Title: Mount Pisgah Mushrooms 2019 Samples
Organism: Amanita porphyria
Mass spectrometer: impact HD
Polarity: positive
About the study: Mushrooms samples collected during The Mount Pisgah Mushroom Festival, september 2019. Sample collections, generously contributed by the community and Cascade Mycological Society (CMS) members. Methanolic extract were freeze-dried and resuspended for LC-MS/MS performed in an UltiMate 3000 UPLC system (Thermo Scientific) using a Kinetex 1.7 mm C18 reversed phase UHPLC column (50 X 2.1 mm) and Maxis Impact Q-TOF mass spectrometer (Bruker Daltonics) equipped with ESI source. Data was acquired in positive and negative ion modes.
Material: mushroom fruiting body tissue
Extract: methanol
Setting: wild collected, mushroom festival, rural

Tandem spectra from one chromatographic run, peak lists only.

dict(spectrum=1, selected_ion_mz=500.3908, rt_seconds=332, moz=[144.0777, 236.1329, 237.1359, 238.1373, 480.3629, 481.3675, 482.3781, 483.3830, 498.3745, 500.3900], rel=[4.9, 100.0, 12.2, 1.5, 6.2, 1.5, 10.6, 3.7, 27.1, 56.4])

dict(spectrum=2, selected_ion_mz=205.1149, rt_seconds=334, moz=[105.0426, 115.0266, 117.0309, 132.0558, 133.0391, 142.0419, 143.0471, 159.0451, 160.0533, 161.0555], rel=[2.9, 13.5, 10.9, 13.9, 7.1, 7.8, 4.2, 11.1, 100.0, 7.0])

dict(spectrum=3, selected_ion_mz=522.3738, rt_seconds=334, moz=[104.0781, 184.0527, 417.2904, 419.3068, 433.2875, 434.2903, 435.3016, 436.3057, 520.3477, 522.3730], rel=[14.8, 96.5, 10.1, 18.1, 61.1, 19.8, 100.0, 28.0, 23.3, 19.9])

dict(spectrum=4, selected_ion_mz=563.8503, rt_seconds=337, moz=[86.0652, 173.1075, 201.1044, 213.0689, 219.1163, 256.2122, 257.2161, 284.2089, 312.1445, 496.2995], rel=[61.7, 20.5, 18.0, 16.1, 15.2, 100.0, 17.7, 44.2, 18.4, 13.9])

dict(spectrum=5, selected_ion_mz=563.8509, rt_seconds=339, moz=[86.0649, 173.1066, 201.1030, 213.0699, 219.1188, 256.2127, 257.2160, 284.2083, 312.1434, 477.3143], rel=[64.4, 24.4, 31.9, 30.7, 20.4, 100.0, 23.3, 55.8, 27.8, 19.1])

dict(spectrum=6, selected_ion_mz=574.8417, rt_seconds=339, moz=[86.0648, 173.1038, 238.2053, 256.2137, 257.2161, 267.1067, 277.1611, 284.2080, 321.2312, 333.2283], rel=[44.2, 9.2, 11.8, 100.0, 15.6, 11.8, 10.3, 44.8, 11.3, 11.2])

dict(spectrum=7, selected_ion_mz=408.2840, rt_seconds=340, moz=[108.0137, 136.0481, 164.0841, 192.1165, 232.1478, 246.1672, 344.2821, 345.2850, 393.2594, 408.2838], rel=[3.5, 3.3, 4.5, 7.9, 3.7, 3.8, 38.9, 7.5, 6.7, 100.0])

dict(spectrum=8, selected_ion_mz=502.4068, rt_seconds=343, moz=[144.0774, 236.1331, 237.1366, 341.2962, 482.3789, 484.3954, 485.3989, 499.3787, 500.3904, 502.4070], rel=[5.3, 100.0, 13.7, 2.0, 2.6, 16.3, 5.4, 2.6, 11.3, 83.8])

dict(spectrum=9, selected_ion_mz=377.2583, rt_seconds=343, moz=[157.0777, 197.1124, 209.1146, 223.1314, 235.1305, 249.1487, 250.1552, 251.1608, 375.2965, 377.2583], rel=[10.3, 8.0, 13.1, 13.9, 22.0, 18.8, 31.2, 15.9, 36.4, 100.0])

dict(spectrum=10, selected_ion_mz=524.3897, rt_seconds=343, moz=[184.0534, 421.3219, 422.3250, 434.2909, 435.3013, 437.3184, 438.3217, 439.3233, 522.3713, 524.3895], rel=[2.8, 13.7, 5.0, 3.0, 12.6, 100.0, 25.8, 3.5, 2.9, 22.9])

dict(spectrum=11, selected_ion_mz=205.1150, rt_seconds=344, moz=[115.0265, 117.0278, 132.0567, 134.0380, 142.0410, 143.0486, 158.0963, 159.0471, 160.0530, 161.0555], rel=[8.0, 8.1, 17.8, 3.0, 5.2, 3.6, 3.1, 3.7, 100.0, 10.9])

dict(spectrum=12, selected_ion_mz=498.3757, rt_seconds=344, moz=[144.0780, 236.1332, 237.1372, 337.1966, 409.2880, 480.3651, 481.3665, 482.3799, 484.3967, 498.3753], rel=[4.9, 100.0, 9.0, 2.0, 2.2, 5.9, 1.9, 4.4, 10.4, 28.5])

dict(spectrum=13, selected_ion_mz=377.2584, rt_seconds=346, moz=[130.9746, 209.1152, 235.1321, 252.1686, 317.1664, 320.1830, 335.1786, 337.1993, 375.3001, 377.2577], rel=[7.2, 5.8, 8.2, 6.2, 12.4, 5.8, 9.9, 6.9, 7.4, 100.0])

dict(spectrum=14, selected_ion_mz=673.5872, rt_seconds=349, moz=[307.1432, 348.2766, 571.3902, 587.3906, 588.3936, 589.3969, 600.4194, 615.3909, 670.4937, 671.4908], rel=[6.3, 10.1, 6.5, 100.0, 30.8, 4.7, 8.3, 6.0, 5.9, 6.8])

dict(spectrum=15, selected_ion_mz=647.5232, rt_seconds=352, moz=[331.2147, 332.2191, 333.2302, 335.2458, 336.2485, 337.1150, 337.2606, 339.1297, 632.4394, 645.4266], rel=[14.2, 9.2, 13.5, 100.0, 31.2, 3.2, 5.2, 3.3, 3.6, 5.0])

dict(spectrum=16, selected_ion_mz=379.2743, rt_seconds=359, moz=[85.0693, 96.0159, 157.0796, 159.0913, 319.1810, 337.1931, 377.1928, 377.2564, 377.3062, 379.2717], rel=[4.8, 4.7, 13.3, 6.6, 9.3, 17.6, 7.6, 11.3, 6.5, 100.0])

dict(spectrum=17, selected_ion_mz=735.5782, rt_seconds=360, moz=[303.2148, 377.2580, 379.2738, 380.2776, 381.2808, 451.3124, 452.3162, 453.3218, 456.3071], rel=[1.9, 2.9, 100.0, 24.2, 3.4, 12.8, 14.6, 4.1, 3.2])

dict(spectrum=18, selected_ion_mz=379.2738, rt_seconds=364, moz=[95.0565, 105.0408, 148.9935, 251.1640, 294.3055, 322.2025, 339.2142, 340.2148, 377.1895, 379.2742], rel=[4.3, 5.9, 4.6, 4.5, 5.4, 4.8, 13.6, 8.4, 4.8, 100.0])

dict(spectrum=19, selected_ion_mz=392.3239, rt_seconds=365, moz=[155.0609, 157.0732, 172.0907, 173.0955, 174.1072, 249.1476, 252.1619, 267.1832, 377.3006, 392.3236], rel=[2.4, 2.4, 22.4, 3.8, 6.1, 2.7, 2.8, 2.4, 2.4, 100.0])

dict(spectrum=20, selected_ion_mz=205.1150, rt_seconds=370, moz=[105.0392, 115.0267, 117.0309, 132.0559, 133.0393, 142.0415, 158.1007, 159.0442, 160.0535, 161.0566], rel=[4.3, 16.7, 12.8, 13.0, 7.5, 6.0, 3.8, 8.7, 100.0, 13.9])

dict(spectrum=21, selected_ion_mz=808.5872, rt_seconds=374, moz=[146.9576, 184.0530, 301.1999, 603.5329, 604.5367, 625.5167, 626.5199, 749.5113, 750.5148, 808.5864], rel=[93.6, 27.5, 10.4, 28.6, 11.9, 64.4, 29.5, 64.3, 30.0, 100.0])

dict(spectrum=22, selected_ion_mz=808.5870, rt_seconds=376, moz=[146.9578, 184.0530, 207.9811, 603.5320, 604.5331, 625.5154, 626.5247, 749.5108, 750.5210, 808.5875], rel=[41.1, 100.0, 7.1, 9.8, 5.4, 26.1, 10.5, 24.2, 11.2, 38.4])

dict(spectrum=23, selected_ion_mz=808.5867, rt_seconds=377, moz=[86.0649, 146.9580, 184.0527, 603.5350, 604.5382, 625.5168, 626.5205, 749.5115, 750.5169, 808.5863], rel=[8.8, 100.0, 18.8, 30.8, 14.1, 71.3, 30.2, 66.0, 29.0, 94.4])

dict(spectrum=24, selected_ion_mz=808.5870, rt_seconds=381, moz=[146.9577, 184.0526, 207.9800, 603.5330, 604.5391, 625.5156, 626.5225, 749.5123, 750.5153, 808.5844], rel=[49.9, 100.0, 11.5, 16.8, 8.6, 40.3, 11.8, 28.6, 12.0, 44.1])

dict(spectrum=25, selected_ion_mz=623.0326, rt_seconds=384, moz=[393.9629, 413.9716, 415.9667, 455.9807, 475.9900, 477.9817, 540.0022, 541.0066, 558.0163, 623.0315], rel=[20.7, 9.2, 9.4, 14.4, 17.4, 25.1, 75.5, 10.2, 26.2, 100.0])

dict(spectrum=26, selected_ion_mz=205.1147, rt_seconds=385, moz=[105.0398, 115.0270, 117.0301, 132.0549, 133.0313, 143.0495, 159.0436, 160.0530, 161.0550, 203.0453], rel=[3.9, 20.7, 9.2, 20.8, 4.1, 6.3, 6.5, 100.0, 13.0, 8.1])

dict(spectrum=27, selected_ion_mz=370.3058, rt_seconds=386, moz=[89.0113, 93.0388, 95.0576, 106.0407, 107.0591, 109.0738, 121.0745, 322.3001, 323.3024, 370.3002], rel=[62.8, 6.5, 6.0, 18.9, 7.1, 9.7, 7.2, 100.0, 20.8, 6.1])

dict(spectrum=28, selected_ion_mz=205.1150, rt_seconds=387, moz=[115.0267, 117.0277, 132.0542, 133.0382, 142.0404, 143.0478, 159.0468, 160.0530, 161.0551, 203.0461], rel=[16.9, 4.7, 11.3, 6.2, 8.9, 5.8, 5.0, 100.0, 12.5, 3.8])

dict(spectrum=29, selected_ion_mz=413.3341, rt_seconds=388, moz=[119.0591, 161.1095, 173.0748, 175.0910, 191.0870, 192.0896, 241.1449, 395.3253, 411.3169, 413.3361], rel=[10.2, 11.4, 91.6, 31.6, 100.0, 13.0, 11.5, 36.6, 11.4, 11.7])

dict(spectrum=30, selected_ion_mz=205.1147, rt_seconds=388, moz=[115.0256, 117.0311, 132.0546, 142.0425, 143.0486, 158.0942, 159.0467, 160.0532, 161.0574, 203.0473], rel=[15.4, 11.7, 13.0, 7.5, 4.4, 4.7, 6.9, 100.0, 10.1, 5.8])

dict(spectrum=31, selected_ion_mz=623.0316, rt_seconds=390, moz=[331.9450, 393.9635, 413.9730, 415.9658, 455.9821, 475.9883, 477.9855, 540.0037, 558.0139, 623.0320], rel=[11.2, 14.0, 10.2, 9.9, 13.8, 16.7, 28.3, 79.6, 22.4, 100.0])

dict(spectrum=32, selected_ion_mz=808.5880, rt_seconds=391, moz=[146.9573, 184.0529, 207.9797, 603.5363, 625.5152, 626.5195, 727.5187, 749.5129, 750.5117, 808.5847], rel=[25.4, 100.0, 17.5, 13.6, 23.5, 11.0, 7.4, 15.9, 6.4, 29.4])

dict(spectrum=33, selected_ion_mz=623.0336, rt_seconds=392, moz=[393.9612, 413.9684, 415.9669, 455.9811, 475.9886, 477.9848, 540.0035, 541.0063, 558.0142, 623.0318], rel=[12.0, 9.2, 8.9, 9.7, 8.2, 24.6, 73.0, 9.6, 23.1, 100.0])

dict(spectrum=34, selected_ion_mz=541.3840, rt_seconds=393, moz=[146.9586, 256.2476, 282.2693, 283.2462, 283.2679, 284.2825, 311.2787, 483.2385, 539.3686, 541.3839], rel=[1.0, 0.9, 1.1, 0.6, 0.8, 0.8, 0.6, 1.5, 62.5, 100.0])

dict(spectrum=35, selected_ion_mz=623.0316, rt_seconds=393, moz=[331.9431, 393.9618, 413.9719, 455.9809, 475.9903, 477.9846, 540.0051, 541.0043, 558.0156, 623.0329], rel=[12.7, 20.9, 11.8, 16.1, 15.5, 30.9, 88.3, 15.5, 31.8, 100.0])

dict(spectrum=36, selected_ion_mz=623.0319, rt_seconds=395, moz=[331.9432, 393.9624, 413.9683, 415.9643, 455.9818, 475.9886, 477.9843, 540.0023, 558.0161, 623.0317], rel=[9.3, 12.3, 9.5, 9.3, 11.5, 15.6, 28.9, 79.5, 26.4, 100.0])

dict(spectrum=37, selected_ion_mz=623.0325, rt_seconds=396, moz=[331.9437, 393.9627, 413.9701, 415.9650, 455.9814, 475.9907, 477.9840, 540.0027, 558.0178, 623.0323], rel=[12.5, 20.5, 14.5, 15.3, 18.5, 18.3, 32.6, 86.2, 31.9, 100.0])

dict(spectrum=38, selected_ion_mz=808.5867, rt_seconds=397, moz=[146.9586, 184.0531, 207.9789, 603.5354, 604.5382, 625.5154, 626.5195, 749.5134, 750.5145, 808.5856], rel=[23.4, 100.0, 8.9, 7.4, 4.2, 21.8, 7.9, 19.1, 4.8, 27.3])

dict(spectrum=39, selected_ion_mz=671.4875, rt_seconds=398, moz=[317.1954, 335.2090, 336.2108, 337.2664, 391.2390, 653.4755, 654.4763, 655.4870, 669.4670, 671.4874], rel=[1.7, 3.3, 1.1, 1.0, 2.3, 13.8, 6.5, 1.5, 1.0, 100.0])

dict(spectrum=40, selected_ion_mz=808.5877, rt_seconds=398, moz=[86.0651, 146.9574, 184.0531, 603.5372, 604.5374, 625.5181, 626.5212, 749.5121, 750.5174, 808.5873], rel=[12.3, 96.7, 84.1, 25.0, 15.1, 77.3, 30.0, 58.6, 25.0, 100.0])

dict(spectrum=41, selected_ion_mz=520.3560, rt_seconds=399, moz=[104.0785, 124.9737, 184.0522, 337.2658, 417.2918, 433.2871, 434.2898, 435.3016, 436.3063, 520.3563], rel=[14.0, 6.5, 100.0, 6.7, 11.9, 76.0, 23.5, 37.4, 7.8, 23.5])

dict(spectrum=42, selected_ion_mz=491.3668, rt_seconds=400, moz=[76.0414, 109.0718, 123.0163, 211.1127, 353.2352, 394.3170, 397.3416, 425.3431, 489.3697, 491.3667], rel=[2.2, 2.4, 3.4, 7.0, 6.1, 4.1, 2.5, 2.5, 4.2, 100.0])

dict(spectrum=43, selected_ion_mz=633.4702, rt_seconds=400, moz=[105.0441, 122.0700, 123.0884, 169.0337, 176.0474, 467.3457, 630.4717, 631.4525, 631.5668, 633.4707], rel=[5.2, 4.4, 4.0, 4.2, 4.5, 4.7, 8.5, 14.6, 6.1, 100.0])

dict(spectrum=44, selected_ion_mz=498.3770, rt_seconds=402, moz=[144.0778, 154.9848, 236.1329, 237.1368, 337.2595, 393.2945, 480.3665, 481.3686, 482.3785, 498.3748], rel=[3.7, 3.0, 100.0, 12.5, 3.5, 3.0, 15.6, 5.9, 6.5, 64.3])

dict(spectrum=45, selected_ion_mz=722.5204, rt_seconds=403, moz=[236.1338, 460.3579, 498.3762, 599.4996, 600.5070, 621.4851, 622.4890, 623.4984, 719.4611, 722.5210], rel=[0.8, 2.1, 0.9, 1.8, 1.1, 2.1, 0.9, 0.7, 1.0, 100.0])

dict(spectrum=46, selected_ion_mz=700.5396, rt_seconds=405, moz=[245.2094, 258.2265, 262.2381, 263.2364, 276.2535, 502.4573, 520.4685, 599.5002, 600.5048, 601.5144], rel=[11.0, 12.9, 100.0, 21.1, 18.8, 37.5, 22.2, 77.7, 44.2, 14.9])

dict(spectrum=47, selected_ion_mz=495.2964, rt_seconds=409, moz=[98.9531, 105.0414, 144.0789, 176.0468, 236.1336, 337.2633, 480.3624, 481.3657, 493.2340, 495.2919], rel=[5.4, 5.8, 7.6, 5.3, 100.0, 12.8, 19.4, 5.2, 6.9, 18.9])

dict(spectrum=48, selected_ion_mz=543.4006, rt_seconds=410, moz=[146.9584, 283.2485, 284.2806, 311.2816, 483.2454, 540.5308, 541.2969, 541.3843, 541.5427, 543.3984], rel=[14.5, 11.5, 9.9, 11.8, 22.5, 12.5, 9.8, 45.5, 21.7, 100.0])

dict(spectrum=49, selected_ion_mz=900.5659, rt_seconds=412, moz=[188.0711, 220.0186, 263.2232, 304.0673, 597.4873, 598.4908, 599.5015, 736.5376, 737.5411, 816.5245], rel=[5.7, 10.4, 5.5, 4.8, 100.0, 50.0, 14.1, 13.7, 4.9, 6.9])

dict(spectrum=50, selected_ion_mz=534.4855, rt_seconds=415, moz=[258.2267, 259.2298, 262.2384, 276.2556, 277.2570, 282.2638, 294.2666, 375.2034, 431.2684, 487.3266], rel=[12.0, 9.7, 6.8, 100.0, 14.0, 11.2, 13.7, 22.9, 8.8, 9.2])

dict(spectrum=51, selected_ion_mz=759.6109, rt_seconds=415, moz=[184.0531, 259.2271, 276.2556, 277.2585, 354.2916, 516.4760, 534.4843, 599.5033, 696.5432, 757.5208], rel=[100.0, 10.1, 36.6, 10.3, 13.4, 27.3, 19.3, 11.5, 11.3, 13.5])

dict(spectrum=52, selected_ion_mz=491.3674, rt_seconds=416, moz=[211.1128, 251.1090, 320.1391, 337.2653, 376.2036, 488.4091, 489.2408, 489.3438, 489.4173, 491.3674], rel=[5.6, 0.9, 1.2, 1.8, 0.9, 1.8, 2.2, 2.8, 1.6, 100.0])

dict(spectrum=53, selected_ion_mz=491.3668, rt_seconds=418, moz=[211.1133, 212.1151, 489.3470, 491.3669], rel=[5.8, 0.6, 0.9, 100.0])

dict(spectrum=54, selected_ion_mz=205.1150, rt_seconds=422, moz=[105.0415, 115.0270, 132.0560, 133.0387, 142.0392, 159.0453, 160.0527, 161.0556, 163.0122, 203.0428], rel=[5.1, 18.1, 16.8, 6.2, 3.6, 6.7, 100.0, 10.3, 3.3, 13.4])

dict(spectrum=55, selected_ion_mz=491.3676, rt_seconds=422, moz=[109.0717, 151.0910, 179.1272, 211.1132, 249.1489, 337.2646, 489.3078, 489.3360, 489.3878, 491.3672], rel=[1.2, 1.2, 1.3, 19.3, 1.1, 2.2, 2.0, 1.9, 2.8, 100.0])

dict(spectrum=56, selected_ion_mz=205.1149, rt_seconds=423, moz=[115.0258, 117.0306, 132.0555, 142.0401, 143.0475, 159.0439, 160.0534, 161.0564, 188.0184, 203.0445], rel=[10.3, 6.8, 12.8, 4.1, 3.8, 6.5, 100.0, 12.3, 4.2, 8.6])

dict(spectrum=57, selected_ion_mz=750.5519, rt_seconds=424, moz=[496.3224, 750.5519], rel=[0.7, 100.0])

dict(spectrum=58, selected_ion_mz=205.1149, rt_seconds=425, moz=[115.0262, 117.0311, 132.0552, 133.0316, 142.0393, 143.0485, 159.0428, 160.0533, 161.0552, 203.0452], rel=[19.2, 5.2, 18.2, 3.6, 5.9, 4.9, 8.2, 100.0, 7.6, 10.9])

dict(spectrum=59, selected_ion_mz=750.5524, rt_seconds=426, moz=[496.3210, 750.5522], rel=[0.6, 100.0])

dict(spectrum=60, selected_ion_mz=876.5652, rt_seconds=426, moz=[220.0202, 237.2048, 268.0452, 286.0553, 304.0662, 573.4864, 574.4899, 575.4932, 750.5513, 792.5157], rel=[7.2, 3.8, 3.0, 6.3, 3.4, 100.0, 42.3, 11.2, 5.6, 4.1])
